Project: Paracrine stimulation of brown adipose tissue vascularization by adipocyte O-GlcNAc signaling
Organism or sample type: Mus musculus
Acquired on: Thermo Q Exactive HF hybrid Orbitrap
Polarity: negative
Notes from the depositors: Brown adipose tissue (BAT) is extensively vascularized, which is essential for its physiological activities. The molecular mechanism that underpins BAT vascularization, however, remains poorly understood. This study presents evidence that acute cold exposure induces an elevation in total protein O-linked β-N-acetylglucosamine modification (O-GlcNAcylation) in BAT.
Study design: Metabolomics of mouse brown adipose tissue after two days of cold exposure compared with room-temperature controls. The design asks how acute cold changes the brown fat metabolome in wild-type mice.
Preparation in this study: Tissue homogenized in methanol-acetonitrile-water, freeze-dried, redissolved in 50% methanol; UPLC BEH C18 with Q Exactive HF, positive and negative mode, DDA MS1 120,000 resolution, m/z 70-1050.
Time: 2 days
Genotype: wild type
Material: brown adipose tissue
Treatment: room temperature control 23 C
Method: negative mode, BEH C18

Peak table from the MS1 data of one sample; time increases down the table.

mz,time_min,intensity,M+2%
330.2204,8.69,2.3e4,-
340.2492,8.69,2.3e4,-
387.2133,8.69,1.8e4,-
362.1915,8.69,1.4e4,-
386.9040,8.69,1.2e4,-
339.2151,8.70,2.2e4,-
522.2829,8.70,2.0e4,-
238.9315,8.71,3.8e4,-
278.9239,8.71,3.2e4,-
363.2540,8.71,3.0e4,-
384.9352,8.71,2.4e4,-
269.2120,8.72,2.7e5,-
283.2276,8.72,5.7e4,-
383.2414,8.72,4.0e4,-
312.2543,8.72,3.2e4,-
540.2722,8.72,2.7e4,-
351.2306,8.72,1.8e4,-
501.2998,8.73,1.1e5,-
373.2231,8.73,7.0e4,-
337.2383,8.73,5.5e4,-
363.1943,8.73,2.7e4,-
344.1997,8.73,1.9e4,-
354.2286,8.73,1.4e4,-
460.1902,8.73,1.3e4,-
256.2280,8.74,2.4e5,-
341.2057,8.74,2.4e4,-
392.2029,8.74,2.2e4,-
351.2540,8.74,1.7e4,-
372.2391,8.74,1.6e4,-
385.1996,8.76,2.8e5,-
402.1897,8.76,1.2e5,-
453.1868,8.76,7.4e4,-
353.1888,8.76,4.7e4,-
375.1709,8.76,4.6e4,-
79.3044,8.76,3.4e4,-
521.1738,8.76,2.7e4,-
361.2190,8.76,2.6e4,-
299.2014,8.76,2.4e4,-
443.1580,8.76,1.4e4,-
452.2779,8.76,1.3e4,-
309.1528,8.77,7.1e4,-
361.1995,8.77,4.4e4,-
424.2467,8.77,3.3e4,-
73.3043,8.77,1.6e4,-
329.1887,8.77,1.4e4,-
405.0681,8.77,2.0e4,-
429.1869,8.77,1.5e4,-
378.1896,8.77,1.2e4,-
459.2021,8.78,3.9e4,-
449.1733,8.78,2.0e4,-
564.1304,8.78,1.5e4,-
501.1337,8.80,1.6e5,7
248.9603,8.80,1.4e5,-
316.9478,8.80,7.5e4,-
300.2001,8.80,2.4e4,-
284.2309,8.80,1.3e4,-
452.2585,8.80,3.2e4,-
452.9224,8.80,1.3e4,-
335.1838,8.83,2.6e5,-
352.1741,8.83,1.9e5,-
403.1713,8.83,5.7e4,-
556.3258,8.83,4.3e4,-
325.1550,8.83,4.0e4,-
381.2645,8.83,1.9e4,-
413.1554,8.83,1.3e4,-
333.1351,8.84,1.5e5,13
341.2118,8.84,2.6e4,-
469.1099,8.84,1.3e4,-
350.1254,8.85,1.5e5,-
362.1583,8.85,1.5e5,-
380.2053,8.85,1.0e5,-
345.1683,8.85,6.0e4,-
323.1063,8.85,3.9e4,-
401.1224,8.85,3.1e4,-
338.2380,8.85,1.6e4,-
292.2282,8.85,1.5e4,-
448.1924,8.85,1.2e4,-
98.0247,8.85,1.2e4,-
379.2100,8.86,1.6e5,13
331.2044,8.86,1.4e5,27
431.2024,8.86,1.2e5,-
73.8083,8.86,1.1e5,-
347.1993,8.86,7.9e4,-
339.2346,8.86,7.5e4,-
339.2151,8.86,7.1e4,-
396.2002,8.86,5.7e4,-
353.1863,8.86,4.7e4,46
499.1894,8.86,4.5e4,-
615.3709,8.86,4.5e4,-
73.3044,8.86,3.5e4,-
407.2027,8.86,3.2e4,-
73.8089,8.86,3.0e4,-
369.1812,8.86,2.8e4,-
349.1963,8.86,2.6e4,-
585.2901,8.86,2.4e4,-
74.0591,8.86,2.1e4,-
613.4463,8.86,1.8e4,-
421.1738,8.86,1.6e4,-
307.2043,8.86,1.3e4,-
567.1773,8.86,1.2e4,-
